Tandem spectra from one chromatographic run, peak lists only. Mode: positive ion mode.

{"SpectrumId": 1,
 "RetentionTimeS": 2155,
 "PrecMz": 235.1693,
 "mass_to_charge": [95.1025,109.1467,118.1419,132.0307,135.0724,176.1120,177.0871,193.1524,217.2412,218.2556],
 "ab": [79,107,1000,42,40,61,55,74,455,82]}

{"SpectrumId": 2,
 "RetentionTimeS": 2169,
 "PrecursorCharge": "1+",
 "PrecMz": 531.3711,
 "mass_to_charge": [373.3216,457.0626,471.5116,473.2909,475.3457,486.4188,495.3341,513.4103,514.1293,523.1062],
 "ab": [162,199,405,288,345,233,291,1000,292,204]}

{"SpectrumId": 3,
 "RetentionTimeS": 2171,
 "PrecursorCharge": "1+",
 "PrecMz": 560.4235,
 "mass_to_charge": [441.3344,473.4045,475.2343,501.4199,515.3343,517.5007,528.4387,541.5245,542.4335,543.5099],
 "ab": [317,869,371,1000,683,510,312,440,792,963]}

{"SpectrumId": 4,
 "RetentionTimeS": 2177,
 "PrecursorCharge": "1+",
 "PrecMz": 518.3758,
 "mass_to_charge": [361.1931,417.2559,473.3181],
 "ab": [660,1000,490]}

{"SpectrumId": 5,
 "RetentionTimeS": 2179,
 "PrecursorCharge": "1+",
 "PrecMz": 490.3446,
 "mass_to_charge": [220.1735,406.2349,430.4338,446.1740,448.3461,455.3895,472.4856,473.4381,481.7399,482.6794],
 "ab": [96,88,114,89,203,171,1000,858,486,115]}

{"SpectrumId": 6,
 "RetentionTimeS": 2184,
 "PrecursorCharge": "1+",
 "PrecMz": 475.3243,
 "mass_to_charge": [306.1339,307.1361,361.1931,362.1961,363.1990,418.2582,419.2619,475.3218],
 "ab": [77,68,120,680,1000,149,509,92]}

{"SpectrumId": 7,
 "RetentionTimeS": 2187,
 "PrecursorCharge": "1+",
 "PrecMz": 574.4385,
 "mass_to_charge": [473.4276,474.7799,475.5269,489.2068,514.5771,516.5080,529.5963,539.3327,556.5370,557.4455],
 "ab": [200,195,291,190,222,276,468,247,1000,436]}

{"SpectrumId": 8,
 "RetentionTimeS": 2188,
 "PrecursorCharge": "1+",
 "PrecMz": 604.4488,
 "mass_to_charge": [132.0019,450.8539,473.3807,486.4180,492.7410,544.5084,569.5176,585.4648,586.5060,587.5012],
 "ab": [1000,55,152,54,41,83,53,103,277,161]}

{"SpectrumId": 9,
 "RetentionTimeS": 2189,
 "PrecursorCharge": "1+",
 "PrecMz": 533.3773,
 "mass_to_charge": [417.1812,457.4081,473.4767,474.3611,475.5294,477.2914,497.4244,515.4847,516.5458,525.0804],
 "ab": [48,42,1000,302,47,51,60,399,77,75]}

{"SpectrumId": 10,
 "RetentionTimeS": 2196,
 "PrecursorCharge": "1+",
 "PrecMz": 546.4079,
 "mass_to_charge": [441.3881,461.3889,473.5154,486.3464,487.4204,527.7269,528.5291,529.5560,537.4005,538.0659],
 "ab": [61,106,1000,131,182,84,295,809,64,111]}

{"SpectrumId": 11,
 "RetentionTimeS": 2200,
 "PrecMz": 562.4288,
 "mass_to_charge": [329.1280,407.1838,467.1825,475.3974,502.4431,517.6273,527.5603,544.5266,545.4927,553.8135],
 "ab": [212,285,1000,205,197,140,138,712,229,148]}

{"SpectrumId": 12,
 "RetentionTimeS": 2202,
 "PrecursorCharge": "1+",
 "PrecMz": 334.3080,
 "mass_to_charge": [97.0616,140.0660,151.0201,179.2091,203.1812,208.1780,236.2320,260.8316,316.3124,317.2984],
 "ab": [204,207,200,279,475,161,184,206,1000,590]}

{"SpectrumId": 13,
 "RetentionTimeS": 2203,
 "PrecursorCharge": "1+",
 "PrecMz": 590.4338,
 "mass_to_charge": [394.2735,395.2468,396.2751,447.3561,474.5001,530.4502,554.4433,572.5158,573.5323,582.0834],
 "ab": [124,490,263,122,112,160,114,515,1000,138]}

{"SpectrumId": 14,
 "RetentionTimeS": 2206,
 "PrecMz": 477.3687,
 "mass_to_charge": [102.0947,309.2374,417.4679,418.3520,420.4162,421.3906,441.6631,445.4973,459.4602,460.3824],
 "ab": [109,56,102,58,131,558,66,76,1000,458]}

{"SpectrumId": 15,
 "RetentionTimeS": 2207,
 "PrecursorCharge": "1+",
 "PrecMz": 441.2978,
 "mass_to_charge": [269.1405,283.2797,315.2342,356.3622,357.3273,381.3958,383.4048,423.4257,424.4614,432.6595],
 "ab": [223,221,497,158,254,388,121,1000,835,302]}

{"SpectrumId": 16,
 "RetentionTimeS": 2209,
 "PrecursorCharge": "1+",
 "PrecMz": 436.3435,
 "mass_to_charge": [149.0223,167.0884,312.3476,377.3634,391.3093,418.4751,419.3816],
 "ab": [22,22,22,28,1000,124,702]}

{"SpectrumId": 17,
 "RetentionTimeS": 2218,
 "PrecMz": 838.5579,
 "mass_to_charge": [184.1167,485.2237,653.5836,740.5683,753.5291,770.5825,778.6310,779.7203,780.7340,820.4965],
 "ab": [112,58,594,68,66,157,214,1000,62,150]}

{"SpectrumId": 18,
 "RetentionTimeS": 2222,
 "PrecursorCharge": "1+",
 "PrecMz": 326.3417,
 "mass_to_charge": [132.0605,197.1371,251.0334,252.2146,266.1811,267.2229,270.1977,290.1640,308.2469,309.2886],
 "ab": [152,123,1000,143,395,365,251,151,969,347]}

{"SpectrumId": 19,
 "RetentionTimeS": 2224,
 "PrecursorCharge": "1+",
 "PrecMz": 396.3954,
 "mass_to_charge": [109.0678,129.9238,294.2480,310.8621,350.4184,352.3879,361.3983,366.4261,378.4064,379.4395],
 "ab": [68,87,75,130,191,105,95,84,1000,321]}

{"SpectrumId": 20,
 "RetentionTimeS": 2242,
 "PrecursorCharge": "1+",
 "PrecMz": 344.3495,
 "mass_to_charge": [212.1526,232.1593,241.2000,243.0938,281.1115,299.1476,301.0691,308.3514,316.3408,327.2048],
 "ab": [175,177,376,262,211,148,248,159,214,1000]}

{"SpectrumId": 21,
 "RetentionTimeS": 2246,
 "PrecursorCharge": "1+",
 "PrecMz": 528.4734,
 "mass_to_charge": [402.3905,443.3639,468.3185,469.4882,470.5496,473.4521,493.3814,510.5409,511.5251,522.4589],
 "ab": [254,422,232,264,590,366,380,1000,913,308]}

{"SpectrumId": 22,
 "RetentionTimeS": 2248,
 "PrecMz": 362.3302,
 "mass_to_charge": [84.0193,135.1642,136.0185,150.0489,175.1626,176.0907,204.1318,304.2905,305.2415,306.2453],
 "ab": [365,461,372,400,707,1000,789,441,504,950]}

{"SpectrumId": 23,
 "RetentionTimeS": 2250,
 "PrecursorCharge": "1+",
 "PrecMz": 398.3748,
 "mass_to_charge": [128.0264,199.0869,274.1598,299.2642,338.3895,342.4146,356.4030,366.4535,380.3782,381.3372],
 "ab": [154,208,192,548,1000,132,264,122,718,445]}

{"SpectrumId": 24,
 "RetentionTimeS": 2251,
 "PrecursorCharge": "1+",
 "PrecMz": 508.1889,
 "mass_to_charge": [237.0876,311.1541,354.4357,459.1757,489.4843,490.4911,491.5216],
 "ab": [341,32,55,1000,44,229,76]}

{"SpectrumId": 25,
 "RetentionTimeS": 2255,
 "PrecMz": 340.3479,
 "mass_to_charge": [213.1980,241.2250,242.3027,270.2635,284.3456,303.3759,304.3704,305.3618,322.3926,323.3647],
 "ab": [29,26,24,31,24,48,159,493,227,1000]}

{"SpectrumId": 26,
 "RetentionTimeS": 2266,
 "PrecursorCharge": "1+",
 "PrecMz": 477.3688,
 "mass_to_charge": [102.1269,331.4080,393.3339,417.3359,419.4205,421.3311,441.4125,459.3460,460.4153,469.1634],
 "ab": [158,87,147,251,159,96,93,1000,369,127]}

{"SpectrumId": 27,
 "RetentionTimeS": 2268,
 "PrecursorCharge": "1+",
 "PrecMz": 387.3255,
 "mass_to_charge": [173.1219,201.1046,202.0863,203.2412,219.2354,313.3203,329.1063,352.3612,369.4524,370.4007],
 "ab": [83,1000,37,33,54,24,30,27,227,166]}

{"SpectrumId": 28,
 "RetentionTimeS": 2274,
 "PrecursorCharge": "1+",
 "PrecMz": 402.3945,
 "mass_to_charge": [85.1161,97.0387,113.1008,114.9946,125.0812,137.0627,283.2325,284.8078,384.4268,385.2525],
 "ab": [140,343,184,1000,97,100,444,117,264,485]}

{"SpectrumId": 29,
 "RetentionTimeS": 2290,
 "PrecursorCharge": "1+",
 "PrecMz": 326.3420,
 "mass_to_charge": [140.0905,175.0021,251.1042,266.1483,267.1956,269.2559,290.3638,291.2405,309.3727,318.2925],
 "ab": [85,102,1000,143,176,141,73,94,277,90]}

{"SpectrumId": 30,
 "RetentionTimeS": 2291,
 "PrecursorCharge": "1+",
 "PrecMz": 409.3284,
 "mass_to_charge": [109.0563,123.1180,125.1041,137.0237,151.1248,343.3387,351.3900,373.4190,391.3832,392.4105],
 "ab": [70,64,56,65,150,68,58,172,1000,69]}

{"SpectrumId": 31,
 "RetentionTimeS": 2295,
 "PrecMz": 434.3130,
 "mass_to_charge": [235.1215,311.1287,320.8921,322.6755,323.9275,324.9453,339.2199,377.4343,416.2658,417.2662],
 "ab": [401,406,543,715,287,294,423,265,951,1000]}

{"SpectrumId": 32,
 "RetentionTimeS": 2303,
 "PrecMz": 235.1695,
 "mass_to_charge": [118.0474,125.1010,135.1195,151.1534,175.1133,179.1276,193.0860,207.1165,217.0700,219.1673],
 "ab": [1000,46,70,44,42,134,56,115,187,41]}

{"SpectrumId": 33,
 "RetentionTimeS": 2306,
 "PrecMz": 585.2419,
 "mass_to_charge": [211.1339,340.0098,566.8963,568.1337],
 "ab": [240,165,93,1000]}

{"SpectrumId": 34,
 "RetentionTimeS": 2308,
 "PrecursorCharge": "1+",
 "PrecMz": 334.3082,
 "mass_to_charge": [141.0987,186.0170,203.2169,204.0960,215.0186,218.2325,224.2815,248.9883,292.0690,293.2400],
 "ab": [598,433,889,512,619,449,605,276,1000,290]}

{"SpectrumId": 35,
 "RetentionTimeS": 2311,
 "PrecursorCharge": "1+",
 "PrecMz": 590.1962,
 "mass_to_charge": [383.3667,516.6108,530.5032,531.6802,532.4385,555.3452,571.6392,572.7025,573.4789,581.9543],
 "ab": [63,93,51,88,48,92,285,581,1000,58]}

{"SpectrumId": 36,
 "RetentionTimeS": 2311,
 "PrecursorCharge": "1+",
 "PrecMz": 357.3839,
 "mass_to_charge": [129.0177,144.8555,156.1772,283.9978,312.3275,339.3463,345.8984],
 "ab": [290,335,471,296,610,1000,334]}

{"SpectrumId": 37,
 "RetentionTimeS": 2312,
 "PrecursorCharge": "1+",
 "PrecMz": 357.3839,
 "mass_to_charge": [149.1422,157.0224,217.2137,240.2681,280.3511,286.3531,287.2874,297.1605,299.2475,340.3286],
 "ab": [368,279,310,1000,301,298,365,340,295,707]}

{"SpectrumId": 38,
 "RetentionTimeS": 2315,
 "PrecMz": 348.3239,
 "mass_to_charge": [164.1639,180.1242,199.0724,220.2715,289.0925,291.1243,298.3527,306.2519,330.3463,340.3523],
 "ab": [137,152,149,117,117,156,219,157,1000,204]}

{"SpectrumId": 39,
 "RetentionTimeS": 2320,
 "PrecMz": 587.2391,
 "mass_to_charge": [211.1542,212.2202,213.1435,340.0950,341.0511,342.0964,529.3914,568.8192,569.6118,570.2613],
 "ab": [257,63,50,82,67,138,46,153,433,1000]}

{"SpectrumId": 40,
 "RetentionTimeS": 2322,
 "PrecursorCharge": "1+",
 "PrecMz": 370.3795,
 "mass_to_charge": [128.8931,147.0855,241.1293,259.2399,268.2760,283.1272,326.3194,353.3583,354.4262,355.1730],
 "ab": [75,80,69,424,123,199,339,1000,103,160]}

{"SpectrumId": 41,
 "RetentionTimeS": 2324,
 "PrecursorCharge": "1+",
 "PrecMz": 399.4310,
 "mass_to_charge": [129.0116,199.0392,231.2084,255.1436,273.2169,299.1300,311.3650,339.2868,381.2915,382.3492],
 "ab": [161,134,75,564,104,1000,75,69,226,64]}

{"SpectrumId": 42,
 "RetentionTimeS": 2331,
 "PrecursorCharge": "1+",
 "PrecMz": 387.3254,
 "mass_to_charge": [91.0376,173.0497,201.0744,201.9814,219.0973,331.1956,352.3915,369.3598,370.3459],
 "ab": [21,108,1000,21,46,151,21,122,45]}

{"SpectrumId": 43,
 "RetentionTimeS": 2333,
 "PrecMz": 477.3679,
 "mass_to_charge": [102.0782,195.1656,419.4608,421.3731,431.6933,432.5081,447.6538,459.3957,460.4398,469.0099],
 "ab": [88,92,127,138,86,199,81,1000,398,156]}

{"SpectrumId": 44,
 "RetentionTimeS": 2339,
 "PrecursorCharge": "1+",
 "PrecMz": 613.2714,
 "mass_to_charge": [326.3814,355.1648,356.1104,357.1234,358.2115,555.4131,570.4412,578.2412,595.4922,596.5475],
 "ab": [266,333,271,736,351,259,231,304,1000,352]}

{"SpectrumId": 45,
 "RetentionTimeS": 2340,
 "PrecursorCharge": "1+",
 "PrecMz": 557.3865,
 "mass_to_charge": [417.4238,497.8488,501.3787,511.4667,520.6172,521.5588,538.7498,539.5231,540.4799,549.1245],
 "ab": [92,174,96,84,88,86,121,1000,997,240]}

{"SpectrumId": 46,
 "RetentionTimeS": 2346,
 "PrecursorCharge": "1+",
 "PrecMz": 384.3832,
 "mass_to_charge": [184.0558,193.1243,205.1847,281.1856,300.3072,304.2966,310.3012,324.3546,325.2383,348.1384],
 "ab": [174,171,219,285,407,205,182,1000,390,300]}

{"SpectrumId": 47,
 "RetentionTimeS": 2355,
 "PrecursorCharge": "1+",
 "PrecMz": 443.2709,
 "mass_to_charge": [317.2340,324.3308,331.2300,383.3312,387.2382,388.2010,398.4290,407.4747,425.2226,426.3979],
 "ab": [23,22,54,31,1000,72,37,30,183,53]}

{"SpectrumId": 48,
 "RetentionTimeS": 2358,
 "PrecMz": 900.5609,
 "mass_to_charge": [715.8407,717.6932,770.7532,771.7525,780.8331,815.3337,842.0173,842.8422,878.6722,882.6633],
 "ab": [1000,212,210,237,235,220,501,266,223,382]}

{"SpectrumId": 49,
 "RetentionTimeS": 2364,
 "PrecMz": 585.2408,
 "mass_to_charge": [211.1244,340.0397,475.3090,522.5395,524.5694,525.5471,550.3431,566.7238,567.5977,568.2922],
 "ab": [327,140,112,65,63,76,63,222,717,1000]}

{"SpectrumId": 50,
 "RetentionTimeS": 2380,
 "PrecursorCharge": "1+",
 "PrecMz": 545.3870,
 "mass_to_charge": [154.0840,385.3859,471.1317,485.5326,486.4391,499.3811,500.4729,502.1115,527.6064,528.4084],
 "ab": [112,100,142,230,144,110,621,150,1000,460]}

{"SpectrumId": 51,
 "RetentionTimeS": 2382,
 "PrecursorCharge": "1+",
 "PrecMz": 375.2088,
 "mass_to_charge": [263.0833,319.1459,375.2082],
 "ab": [164,746,1000]}

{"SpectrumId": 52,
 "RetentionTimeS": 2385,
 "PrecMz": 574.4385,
 "mass_to_charge": [237.2484,487.5718,489.5029,501.5649,518.5912,529.5713,539.6672,555.5331,556.6796,557.6307],
 "ab": [1000,350,349,360,495,489,386,363,823,525]}

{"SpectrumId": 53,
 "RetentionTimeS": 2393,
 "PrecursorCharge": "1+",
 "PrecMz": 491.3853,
 "mass_to_charge": [371.1843,403.4610,407.2275,417.3856,433.4753,445.7305,455.4829,473.4193,474.3334,482.9125],
 "ab": [48,53,51,51,165,55,210,1000,167,143]}

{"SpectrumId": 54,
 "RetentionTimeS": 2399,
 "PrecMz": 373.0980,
 "mass_to_charge": [98.8575,246.9629,266.9994,268.9963,283.0509,283.2639,285.0092,286.0098,287.0066,357.0677],
 "ab": [31,55,63,162,34,89,150,49,562,1000]}

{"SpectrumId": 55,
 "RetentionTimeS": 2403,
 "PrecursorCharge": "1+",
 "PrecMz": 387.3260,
 "mass_to_charge": [163.1176,173.1418,201.0874,202.1701,217.1143,219.1214,243.1616,257.0737,369.3978,370.1659],
 "ab": [36,82,1000,32,48,111,148,28,138,65]}

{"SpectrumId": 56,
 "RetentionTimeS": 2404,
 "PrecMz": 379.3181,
 "mass_to_charge": [123.1382,193.2179,221.2382,281.2997,295.2521,323.3669,333.3968,343.3819,361.3435,362.3164],
 "ab": [153,106,109,112,165,107,116,149,1000,145]}

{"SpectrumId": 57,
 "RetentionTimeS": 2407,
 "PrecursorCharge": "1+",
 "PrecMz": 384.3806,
 "mass_to_charge": [117.0682,128.9538,147.0063,155.1162,164.0284,173.2141,310.3107,323.3317,366.3746,384.3847],
 "ab": [67,74,63,71,61,74,98,942,92,1000]}

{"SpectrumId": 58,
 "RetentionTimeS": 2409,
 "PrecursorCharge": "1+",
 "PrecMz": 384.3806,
 "mass_to_charge": [237.1246,300.2784,310.3330,323.4005,324.2667,326.1982,338.2690,339.2595,366.4264,367.3204],
 "ab": [94,153,411,726,91,84,87,156,1000,727]}

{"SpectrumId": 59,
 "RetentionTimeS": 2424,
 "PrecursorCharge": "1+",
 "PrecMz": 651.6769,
 "mass_to_charge": [130.0410,172.8038,184.0735,185.0780,267.7664,281.7362,307.1100,326.3419,363.1717,584.2188],
 "ab": [53,57,942,107,52,50,127,1000,221,53]}

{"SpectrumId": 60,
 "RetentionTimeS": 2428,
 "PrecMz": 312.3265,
 "mass_to_charge": [111.0928,118.0494,141.9964,257.2953,267.2235,270.3356,276.3420,277.1630,294.2780,295.2089],
 "ab": [267,131,174,133,383,333,153,152,1000,472]}

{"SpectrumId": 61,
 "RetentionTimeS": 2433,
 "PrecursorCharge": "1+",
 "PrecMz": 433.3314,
 "mass_to_charge": [99.0392,127.0392,141.0566,148.9419,166.9666,275.1451,289.1574,293.1493,307.1728,321.1059],
 "ab": [243,926,1000,98,61,866,703,852,533,58]}

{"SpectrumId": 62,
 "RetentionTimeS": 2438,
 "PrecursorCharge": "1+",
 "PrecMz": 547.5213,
 "mass_to_charge": [210.0999,227.2039,486.2997,487.4512,489.4915,503.3115,512.5838,529.5311,530.5309,531.5447],
 "ab": [1000,323,21,52,53,30,24,171,688,45]}

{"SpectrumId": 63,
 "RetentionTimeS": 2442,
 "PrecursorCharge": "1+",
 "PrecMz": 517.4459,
 "mass_to_charge": [363.3536,405.3185,406.2929,445.4214,461.3242,499.5040,502.4339],
 "ab": [149,1000,42,48,32,30,107]}

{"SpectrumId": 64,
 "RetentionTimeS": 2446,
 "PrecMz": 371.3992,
 "mass_to_charge": [128.9468,146.9626,241.0789,259.1449,268.2838,300.8776,353.3200,354.2740,355.0832,356.1059],
 "ab": [117,122,93,390,122,71,81,119,1000,129]}

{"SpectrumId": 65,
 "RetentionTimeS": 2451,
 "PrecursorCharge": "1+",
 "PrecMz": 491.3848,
 "mass_to_charge": [333.2827,375.4250,417.4404,431.4061,435.2055,449.3353,455.4019,473.3978,474.3495,482.5685],
 "ab": [65,63,105,328,145,70,67,1000,157,92]}

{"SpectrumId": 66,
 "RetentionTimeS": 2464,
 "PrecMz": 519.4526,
 "mass_to_charge": [364.4156,365.4468,406.4219,407.3998,447.5348,459.4407,501.5051,502.5695,503.6072,504.5776],
 "ab": [110,161,704,1000,75,63,187,46,47,206]}

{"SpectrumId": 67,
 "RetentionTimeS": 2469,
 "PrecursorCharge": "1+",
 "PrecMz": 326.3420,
 "mass_to_charge": [85.0573,211.2289,227.1498,238.1078,251.0405,266.1967,267.1490,284.3304,298.2858,308.2839],
 "ab": [74,67,79,67,768,78,89,124,71,1000]}

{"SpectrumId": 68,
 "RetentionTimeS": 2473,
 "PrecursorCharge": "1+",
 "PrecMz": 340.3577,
 "mass_to_charge": [91.0545,95.0851,97.1008,109.1017,121.1013,128.9541,135.1173,248.8067,324.9888,340.3575],
 "ab": [6,11,7,5,7,8,6,6,6,1000]}

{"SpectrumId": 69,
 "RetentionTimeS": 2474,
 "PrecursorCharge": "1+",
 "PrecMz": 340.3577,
 "mass_to_charge": [95.1217,124.1499,136.0947,154.0847,225.2764,253.1453,266.2746,294.3426,322.3900,323.3212],
 "ab": [197,179,240,355,232,242,407,219,947,1000]}

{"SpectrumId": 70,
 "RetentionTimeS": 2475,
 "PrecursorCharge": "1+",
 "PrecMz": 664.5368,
 "mass_to_charge": [227.1507,359.3024,551.4784,552.4439,606.7601,607.6153,608.4557,629.6635,646.7234,647.6503],
 "ab": [1000,24,48,52,31,67,486,31,113,147]}

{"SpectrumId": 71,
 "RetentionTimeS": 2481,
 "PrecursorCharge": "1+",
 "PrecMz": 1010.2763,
 "mass_to_charge": [340.0501,572.6914,636.4034,647.7664,654.2897,925.4966,947.5604,992.6985,993.4453,1001.1196],
 "ab": [179,48,1000,44,580,123,44,102,95,57]}

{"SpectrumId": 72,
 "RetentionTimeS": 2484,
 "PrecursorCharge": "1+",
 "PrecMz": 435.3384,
 "mass_to_charge": [127.0989,141.1201,142.0707,276.1173,277.2001,290.1816,291.2155,375.2676,377.4217,417.4061],
 "ab": [398,358,345,367,291,394,327,249,566,1000]}

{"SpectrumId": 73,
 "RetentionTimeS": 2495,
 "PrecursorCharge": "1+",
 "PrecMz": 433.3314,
 "mass_to_charge": [85.0758,99.0511,127.0311,141.0380,148.9774,275.0732,289.0956,293.1685,307.1547,415.4540],
 "ab": [385,185,689,766,79,799,1000,228,271,33]}

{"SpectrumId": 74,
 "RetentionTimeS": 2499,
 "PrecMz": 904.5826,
 "mass_to_charge": [283.0335,286.9351,288.0157,599.5471,623.6655,645.5129,663.5722,822.6915,886.7318,887.8618],
 "ab": [221,604,89,158,107,1000,75,66,63,73]}

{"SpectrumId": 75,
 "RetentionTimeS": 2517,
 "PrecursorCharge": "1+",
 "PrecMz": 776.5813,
 "mass_to_charge": [183.9874,591.6185,652.7700,689.5887,690.5142,714.7780,717.5848,718.6075,758.5972,759.5668],
 "ab": [1000,257,30,58,40,22,44,23,365,80]}

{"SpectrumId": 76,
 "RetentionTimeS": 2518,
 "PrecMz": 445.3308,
 "mass_to_charge": [139.1241,141.0332,287.1682,289.2672,305.3053,307.1986,427.4535,428.4738,429.2052,436.8731],
 "ab": [424,351,99,231,159,1000,353,133,908,120]}

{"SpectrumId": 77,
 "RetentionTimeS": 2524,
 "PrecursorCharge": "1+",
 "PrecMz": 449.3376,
 "mass_to_charge": [123.1158,165.1389,177.0952,347.2991,391.4803,403.3670,413.4858,421.3757,431.4471,432.4372],
 "ab": [188,89,55,72,114,63,175,53,1000,103]}

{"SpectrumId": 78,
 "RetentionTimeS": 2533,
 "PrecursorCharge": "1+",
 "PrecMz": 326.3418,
 "mass_to_charge": [127.1013,175.0892,216.2264,251.0483,266.1321,267.1250,270.2169,282.2980,308.3493,309.2001],
 "ab": [100,175,86,1000,103,122,193,88,634,531]}

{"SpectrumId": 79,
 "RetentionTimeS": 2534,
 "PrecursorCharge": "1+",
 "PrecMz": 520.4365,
 "mass_to_charge": [433.4552,457.2893,460.4190,462.5209,463.5385,475.5780,488.5190,492.4110,502.5257,503.4474],
 "ab": [82,63,114,115,66,100,66,124,458,1000]}

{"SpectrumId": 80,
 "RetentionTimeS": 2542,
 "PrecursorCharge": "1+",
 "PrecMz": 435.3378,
 "mass_to_charge": [127.0580,128.1127,141.1165,142.1452,276.1840,277.1517,290.3490,291.2108,377.3992,417.4452],
 "ab": [267,244,337,195,253,304,245,373,389,1000]}

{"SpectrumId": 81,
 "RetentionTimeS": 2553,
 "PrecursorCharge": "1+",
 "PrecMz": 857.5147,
 "mass_to_charge": [202.9872,265.0479,282.9759,575.5511,597.5854,615.5314],
 "ab": [21,30,1000,382,578,62]}

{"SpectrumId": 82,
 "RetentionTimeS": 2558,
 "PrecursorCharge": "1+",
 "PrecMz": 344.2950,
 "mass_to_charge": [106.0275,241.2879,254.2948,256.2454,266.2788,286.1359,286.8337,302.3761,326.3604,327.3156],
 "ab": [38,155,1000,31,33,42,30,90,79,371]}

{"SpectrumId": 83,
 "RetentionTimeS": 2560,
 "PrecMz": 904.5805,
 "mass_to_charge": [286.9745,287.9772,548.6425,599.7007,640.6860,645.6332,817.7361,879.8082,886.5694,887.7488],
 "ab": [1000,78,77,602,125,134,92,138,132,125]}

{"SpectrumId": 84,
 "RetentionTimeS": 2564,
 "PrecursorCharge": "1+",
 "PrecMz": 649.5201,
 "mass_to_charge": [201.1466,209.1680,225.1017,265.3086,339.4063,361.3968,367.4378,385.4368,593.5985,631.5257],
 "ab": [118,110,150,104,1000,146,186,96,340,415]}

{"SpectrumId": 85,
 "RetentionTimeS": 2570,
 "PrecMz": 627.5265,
 "mass_to_charge": [269.3373,270.3187,271.2993,339.3458,340.3403,341.3279,394.3073,569.5126,609.5828,610.5607],
 "ab": [60,69,55,443,1000,640,79,68,155,50]}

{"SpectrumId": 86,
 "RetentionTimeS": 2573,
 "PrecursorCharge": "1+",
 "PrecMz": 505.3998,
 "mass_to_charge": [375.4337,407.4176,417.4344,423.4620,445.4711,447.2914,469.4567,487.4987,488.5651,497.0125],
 "ab": [73,94,73,71,161,128,176,1000,131,240]}

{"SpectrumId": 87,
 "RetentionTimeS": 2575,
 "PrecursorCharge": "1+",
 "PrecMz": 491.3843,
 "mass_to_charge": [271.0971,431.4857,432.6583,433.4873,446.4046,455.5506,463.5213,473.4325,474.4257,483.0787],
 "ab": [71,220,73,84,312,69,77,1000,172,107]}

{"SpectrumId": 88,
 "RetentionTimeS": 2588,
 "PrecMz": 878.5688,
 "mass_to_charge": [286.9977,313.6938,573.7117,750.8257,780.7463,791.6105,792.5701,793.6597,827.7202,861.4780],
 "ab": [1000,70,110,104,88,186,115,106,72,169]}

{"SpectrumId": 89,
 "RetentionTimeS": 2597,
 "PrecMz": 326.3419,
 "mass_to_charge": [97.0444,175.0045,239.1757,250.9887,266.1860,267.2495,291.1590,298.1059,308.2261,309.3725],
 "ab": [86,87,106,1000,136,213,113,96,471,829]}

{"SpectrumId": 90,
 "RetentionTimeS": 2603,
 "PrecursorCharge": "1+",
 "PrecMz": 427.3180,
 "mass_to_charge": [129.0051,185.1513,221.1969,269.1614,287.2097,315.3193,324.3778,371.3612,409.3481,410.4295],
 "ab": [93,101,116,1000,147,254,107,205,640,173]}

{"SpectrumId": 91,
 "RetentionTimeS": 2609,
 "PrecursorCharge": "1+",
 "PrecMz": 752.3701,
 "mass_to_charge": [184.0229,392.2878,441.4454,526.0367,570.5820,611.6289,665.4957,693.4890,717.7053,734.8434],
 "ab": [1000,466,135,149,174,173,542,249,297,341]}

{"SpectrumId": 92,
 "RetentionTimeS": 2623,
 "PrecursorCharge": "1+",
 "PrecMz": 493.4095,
 "mass_to_charge": [437.3583,446.1811,447.5007,448.3913,475.4707,476.5098],
 "ab": [84,23,118,1000,206,36]}

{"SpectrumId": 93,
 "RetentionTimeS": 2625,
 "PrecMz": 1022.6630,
 "mass_to_charge": [518.7189,683.1478,716.8032,842.6771,860.7859,925.0361,937.4402,962.5969,979.9269,1004.7916],
 "ab": [427,333,675,548,365,399,771,319,1000,796]}

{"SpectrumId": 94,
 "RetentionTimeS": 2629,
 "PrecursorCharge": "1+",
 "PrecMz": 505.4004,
 "mass_to_charge": [193.0729,363.0890,407.3304,431.4702,445.4467,459.4632,469.4772,487.5110,488.3928,497.0504],
 "ab": [82,68,79,99,69,72,58,1000,83,235]}

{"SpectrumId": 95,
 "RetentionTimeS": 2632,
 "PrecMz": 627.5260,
 "mass_to_charge": [203.1165,204.2163,269.2518,270.2151,271.2747,322.3339,339.3362,340.3497,341.3615,609.6967],
 "ab": [39,33,52,68,43,40,438,1000,624,38]}

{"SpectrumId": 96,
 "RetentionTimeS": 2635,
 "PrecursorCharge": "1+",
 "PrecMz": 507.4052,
 "mass_to_charge": [151.1091,225.2054,241.1234,385.3190,433.3729,448.5092,451.3360,471.5308,489.5474,490.4731],
 "ab": [43,69,64,42,62,69,43,80,1000,164]}

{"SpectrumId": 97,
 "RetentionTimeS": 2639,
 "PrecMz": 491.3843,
 "mass_to_charge": [123.0813,199.1731,417.3672,431.4344,446.2830,455.5340,461.5436,473.4618,474.4053,482.9588],
 "ab": [80,57,161,182,426,79,62,1000,110,57]}

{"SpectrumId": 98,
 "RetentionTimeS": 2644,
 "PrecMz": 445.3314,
 "mass_to_charge": [139.1357,141.0444,287.1910,288.2980,289.1725,305.2457,307.2823,389.4237,427.4786,429.0901],
 "ab": [933,482,410,138,566,128,560,113,608,1000]}

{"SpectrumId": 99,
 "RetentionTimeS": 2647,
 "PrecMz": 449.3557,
 "mass_to_charge": [85.0311,99.0995,141.0303,142.0030,289.1589,290.1666,291.1103,308.1691,309.1611,431.4640],
 "ab": [299,273,816,669,305,511,534,758,1000,669]}

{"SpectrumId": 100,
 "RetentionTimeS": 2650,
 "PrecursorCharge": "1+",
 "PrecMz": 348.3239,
 "mass_to_charge": [84.0533,154.0492,157.1130,159.0358,210.1809,213.2515,230.2114,231.8116,236.1533,330.3329],
 "ab": [318,352,258,274,368,455,308,240,204,1000]}

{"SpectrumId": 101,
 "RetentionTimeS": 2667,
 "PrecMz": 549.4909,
 "mass_to_charge": [219.2103,237.1997,239.2103,265.2960,285.2957,313.2769,466.4378,475.4847,531.5645,532.5055],
 "ab": [89,206,175,130,96,1000,110,155,505,211]}

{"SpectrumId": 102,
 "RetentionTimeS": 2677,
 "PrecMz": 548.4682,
 "mass_to_charge": [239.0494,264.2697,270.2408,282.2964,313.2990,488.5236,503.4288,530.5341,531.4827,540.0941],
 "ab": [116,230,167,97,166,146,131,1000,400,149]}

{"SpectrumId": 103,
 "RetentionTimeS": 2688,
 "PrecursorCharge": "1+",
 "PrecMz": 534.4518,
 "mass_to_charge": [249.0616,447.3859,475.2852,476.5225,479.7040,490.5131,498.4055,506.3507,516.6065,517.4799],
 "ab": [118,499,153,189,184,131,183,171,1000,921]}

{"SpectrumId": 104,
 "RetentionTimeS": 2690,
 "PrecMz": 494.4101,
 "mass_to_charge": [160.9920,200.1949,308.2945,327.8289,439.2009,447.3670],
 "ab": [343,325,333,321,1000,295]}

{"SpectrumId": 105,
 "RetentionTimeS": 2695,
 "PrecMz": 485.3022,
 "mass_to_charge": [400.0988,425.4554,427.0552,429.0504,440.4859,441.3675,449.0778,457.4543,467.5138,477.1562],
 "ab": [150,234,107,98,105,159,165,99,1000,103]}

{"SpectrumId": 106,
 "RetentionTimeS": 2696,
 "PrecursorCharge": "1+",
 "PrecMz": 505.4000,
 "mass_to_charge": [371.4290,445.4351,447.0196,459.3575,460.7177,461.4012,469.3208,487.5559,488.4962,496.9607],
 "ab": [108,217,101,102,129,125,99,1000,75,185]}

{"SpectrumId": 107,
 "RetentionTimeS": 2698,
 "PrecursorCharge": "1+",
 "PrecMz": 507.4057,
 "mass_to_charge": [253.1370,385.3829,409.4658,447.4220,448.5243,462.7393,465.4167,489.5317,490.4979,495.5592],
 "ab": [114,56,80,72,146,72,65,1000,129,54]}

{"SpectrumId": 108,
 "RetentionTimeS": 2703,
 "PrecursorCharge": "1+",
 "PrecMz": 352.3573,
 "mass_to_charge": [156.0844,184.1341,198.1897,226.2432,240.2068,268.3322,282.2686,296.2769,321.3723,334.2507],
 "ab": [550,304,399,537,531,506,1000,845,703,569]}

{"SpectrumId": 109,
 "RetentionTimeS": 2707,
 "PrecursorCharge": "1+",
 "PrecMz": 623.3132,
 "mass_to_charge": [249.2787,267.2230,321.9992,371.0809,567.4995,604.6786,606.1936,606.7956,615.1251],
 "ab": [39,589,371,47,59,53,1000,20,31]}

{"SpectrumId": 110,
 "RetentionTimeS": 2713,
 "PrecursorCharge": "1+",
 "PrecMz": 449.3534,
 "mass_to_charge": [85.0599,99.0581,141.0510,142.0657,143.0781,289.0357,290.1497,291.1628,308.2118,309.2070],
 "ab": [376,277,1000,755,190,373,940,907,377,465]}

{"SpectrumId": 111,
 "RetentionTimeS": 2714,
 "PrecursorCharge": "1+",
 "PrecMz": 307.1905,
 "mass_to_charge": [71.0967,85.0620,99.0872,141.0750,148.9534,167.0462,289.1725],
 "ab": [91,199,75,251,1000,304,274]}

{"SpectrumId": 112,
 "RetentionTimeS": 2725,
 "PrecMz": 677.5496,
 "mass_to_charge": [124.9998,184.0735,185.0770,186.0777],
 "ab": [42,1000,281,124]}

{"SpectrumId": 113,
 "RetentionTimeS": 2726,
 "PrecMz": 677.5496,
 "mass_to_charge": [184.0271,185.0101,186.0127,659.6671],
 "ab": [1000,357,155,189]}

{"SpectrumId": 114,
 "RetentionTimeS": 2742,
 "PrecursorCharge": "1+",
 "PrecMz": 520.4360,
 "mass_to_charge": [254.1400,264.2688,349.2858,433.5116,447.5487,484.9296,485.5656,502.5100,503.3681,512.0563],
 "ab": [75,179,65,59,322,62,59,1000,936,86]}

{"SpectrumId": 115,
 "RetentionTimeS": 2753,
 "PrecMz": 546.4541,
 "mass_to_charge": [301.2291,304.2375,305.2420,346.1916,363.3577,447.4199,459.4538,483.4144,528.5782,529.4191],
 "ab": [61,114,73,124,174,373,65,66,458,1000]}

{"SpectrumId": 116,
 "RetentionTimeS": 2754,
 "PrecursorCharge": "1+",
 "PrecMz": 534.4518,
 "mass_to_charge": [249.3011,446.8073,447.5041,471.4606,474.5047,479.4351,513.5170,516.6891,517.5280,519.6887],
 "ab": [91,136,277,110,141,167,90,1000,720,121]}

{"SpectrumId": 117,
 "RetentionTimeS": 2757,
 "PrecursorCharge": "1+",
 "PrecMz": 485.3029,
 "mass_to_charge": [341.2169,359.2812,425.3413,426.2491,427.3429,429.0771,436.9171,439.4664,467.4301,468.4550],
 "ab": [88,90,155,89,122,74,102,107,1000,338]}

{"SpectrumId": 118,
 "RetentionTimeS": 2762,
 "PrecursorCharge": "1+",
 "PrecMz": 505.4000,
 "mass_to_charge": [183.1697,265.3319,307.1023,311.1743,432.5038,433.3194,445.3868,449.5404,458.5161,487.3125],
 "ab": [90,140,91,96,146,109,193,102,97,1000]}

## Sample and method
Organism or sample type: Homo sapiens
Instrument: LTQ Orbitrap Velos
Material: primary lung fibroblasts
Method: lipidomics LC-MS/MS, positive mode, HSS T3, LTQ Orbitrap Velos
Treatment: icMERS-CoV infection
Time: 36 h
Data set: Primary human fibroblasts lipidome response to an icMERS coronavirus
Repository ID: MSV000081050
